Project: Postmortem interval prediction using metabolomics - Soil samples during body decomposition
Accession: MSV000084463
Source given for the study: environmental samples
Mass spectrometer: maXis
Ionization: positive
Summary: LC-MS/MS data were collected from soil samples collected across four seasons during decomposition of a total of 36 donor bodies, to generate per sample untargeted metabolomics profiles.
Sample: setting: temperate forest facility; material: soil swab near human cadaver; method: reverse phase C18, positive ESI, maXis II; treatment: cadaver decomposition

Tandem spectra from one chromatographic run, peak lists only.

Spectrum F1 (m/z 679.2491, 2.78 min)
365.135 <100>
337.105 <40>
338.109 <20>
366.143 <18>
367.142 <5>
351.126 <4>
367.170 <3>
321.132 <3>
339.113 <3>
366.094 <3>

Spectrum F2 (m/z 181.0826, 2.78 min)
181.079 <100>
121.069 <17>
154.087 <15>
123.078 <14>
95.071 <14>
121.096 <14>
145.090 <12>
157.981 <12>
162.094 <11>
98.967 <7>

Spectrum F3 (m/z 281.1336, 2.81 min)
281.131 <100>
265.133 <54>
137.092 <43>
205.127 <42>
183.093 <39>
263.159 <36>
195.179 <26>
199.155 <24>
182.047 <23>
159.078 <22>

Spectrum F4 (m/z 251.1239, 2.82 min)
251.125 <100>
121.065 <6>
155.039 <6>
173.097 <6>
173.051 <5>
137.056 <5>
133.077 <5>
235.054 <5>
113.060 <5>
158.071 <5>

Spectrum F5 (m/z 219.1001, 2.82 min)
173.119 <100>
215.028 <28>
105.062 <28>
183.137 <26>
127.105 <20>
173.065 <19>
117.000 <19>
127.092 <19>
174.059 <18>
203.148 <17>

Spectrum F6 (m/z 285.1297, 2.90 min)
285.130 <100>
283.151 <56>
267.195 <30>
265.149 <27>
283.278 <24>
167.113 <23>
207.145 <23>
267.159 <21>
117.055 <20>
249.143 <20>

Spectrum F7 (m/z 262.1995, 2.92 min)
227.165 <100>
228.171 <38>
200.051 <32>
243.122 <27>
109.100 <22>
95.050 <21>
189.107 <19>
197.119 <19>
121.075 <19>
209.151 <17>

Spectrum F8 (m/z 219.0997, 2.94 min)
219.102 <100>
105.033 <16>
189.084 <9>
157.023 <8>
183.135 <8>
203.094 <7>
215.027 <7>
97.046 <7>
169.066 <7>
174.071 <7>

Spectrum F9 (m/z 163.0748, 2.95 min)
163.073 <100>
105.034 <35>
106.035 <11>
159.980 <9>
160.017 <9>
127.071 <9>
101.091 <8>
135.081 <3>

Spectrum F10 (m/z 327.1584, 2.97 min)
163.077 <100>
137.055 <87>
295.135 <81>
301.132 <46>
325.194 <45>
283.119 <34>
325.162 <34>
177.087 <33>
309.156 <27>
325.119 <26>

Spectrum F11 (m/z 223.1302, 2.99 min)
223.127 <100>
160.078 <9>
179.106 <7>
195.112 <7>
128.980 <7>
205.060 <6>
183.058 <6>
101.007 <6>
205.110 <6>
163.111 <5>

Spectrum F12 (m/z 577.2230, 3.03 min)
577.222 <100>
337.103 <19>
365.132 <14>
575.209 <6>
267.159 <5>
265.137 <5>
338.105 <4>
261.106 <4>
307.134 <4>
233.077 <3>

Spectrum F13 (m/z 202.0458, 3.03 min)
165.094 <100>
183.103 <80>
96.082 <79>
134.975 <78>
131.970 <76>
153.020 <65>
184.133 <59>
185.071 <55>
85.032 <16>

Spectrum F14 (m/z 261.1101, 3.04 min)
261.107 <100>
227.163 <21>
227.123 <15>
184.102 <14>
207.130 <14>
215.128 <14>
238.958 <11>
197.124 <11>
183.132 <10>
105.006 <9>

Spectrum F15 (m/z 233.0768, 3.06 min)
233.076 <100>
217.091 <4>
173.039 <4>
215.011 <4>
215.129 <4>
173.102 <3>
175.060 <3>
214.171 <3>
189.043 <3>
215.104 <3>

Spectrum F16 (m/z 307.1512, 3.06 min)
307.150 <100>
305.131 <33>
289.130 <6>
118.086 <5>
163.114 <4>
169.100 <4>
107.068 <4>
232.128 <4>
162.090 <3>
305.197 <3>

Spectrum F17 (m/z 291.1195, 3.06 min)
291.120 <100>
195.032 <9>
97.004 <8>
273.073 <7>
110.106 <6>
227.052 <6>
255.129 <6>
113.127 <6>
263.082 <5>
255.159 <5>

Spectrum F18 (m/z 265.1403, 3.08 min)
265.139 <100>
205.088 <7>
249.138 <3>
169.069 <2>
217.078 <2>
90.999 <1>
209.123 <1>
173.053 <1>
185.121 <1>
236.116 <1>

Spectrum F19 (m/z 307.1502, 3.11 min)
307.149 <100>
289.129 <6>
305.140 <6>
199.110 <3>
151.045 <2>
285.123 <2>
160.986 <2>
290.152 <2>
217.069 <2>
109.056 <2>

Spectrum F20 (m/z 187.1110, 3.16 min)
156.088 <100>
159.119 <93>
155.051 <88>
163.117 <88>
171.101 <85>
148.046 <61>
145.067 <51>
159.081 <46>

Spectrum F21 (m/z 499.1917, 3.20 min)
499.196 <100>
497.171 <3>
337.146 <3>
284.143 <3>
289.140 <2>
261.117 <2>
496.251 <2>
307.099 <2>
277.106 <2>
297.164 <2>

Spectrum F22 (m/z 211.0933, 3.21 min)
211.092 <100>
149.060 <65>
149.026 <27>
105.032 <16>
194.127 <14>
147.078 <14>
105.072 <14>
165.098 <11>
106.026 <10>
193.044 <10>

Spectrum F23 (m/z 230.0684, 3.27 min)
105.034 <100>
230.071 <63>
149.062 <62>
215.022 <43>
197.004 <39>
212.098 <27>
179.002 <19>
214.999 <18>
150.063 <17>
160.986 <15>

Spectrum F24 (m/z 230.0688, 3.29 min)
105.033 <100>
215.015 <95>
230.070 <94>
212.098 <58>
150.068 <53>
197.012 <52>
149.060 <51>
207.047 <41>
106.036 <39>
225.062 <35>

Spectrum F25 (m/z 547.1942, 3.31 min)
337.102 <100>
338.106 <24>
233.077 <16>
335.173 <3>
339.102 <3>
337.006 <2>
233.040 <2>
234.076 <2>
305.136 <1>
338.155 <1>

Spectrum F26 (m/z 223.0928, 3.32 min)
223.092 <100>
189.140 <15>
105.035 <13>
95.037 <13>
167.093 <13>
125.057 <13>
207.134 <12>
109.066 <10>
95.088 <9>
169.110 <9>

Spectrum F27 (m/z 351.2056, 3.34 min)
349.165 <100>
334.201 <40>
333.198 <36>
123.037 <30>
249.223 <30>
297.110 <28>
153.100 <27>
179.001 <27>
187.121 <27>
253.146 <27>

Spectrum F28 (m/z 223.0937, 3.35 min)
107.042 <100>
161.114 <99>
221.155 <86>
165.087 <82>
85.064 <66>
117.068 <57>
147.076 <54>
180.105 <50>
121.068 <49>
207.132 <42>

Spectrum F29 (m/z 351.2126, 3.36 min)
351.213 <100>
349.153 <11>
333.193 <10>
349.189 <8>
235.088 <6>
209.110 <4>
274.071 <4>
349.113 <4>
151.087 <4>
87.023 <4>

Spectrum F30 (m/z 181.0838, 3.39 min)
105.031 <100>
163.071 <46>
123.045 <42>
164.084 <12>
107.089 <9>
119.084 <8>
124.050 <8>
159.973 <7>
109.024 <7>
95.050 <6>
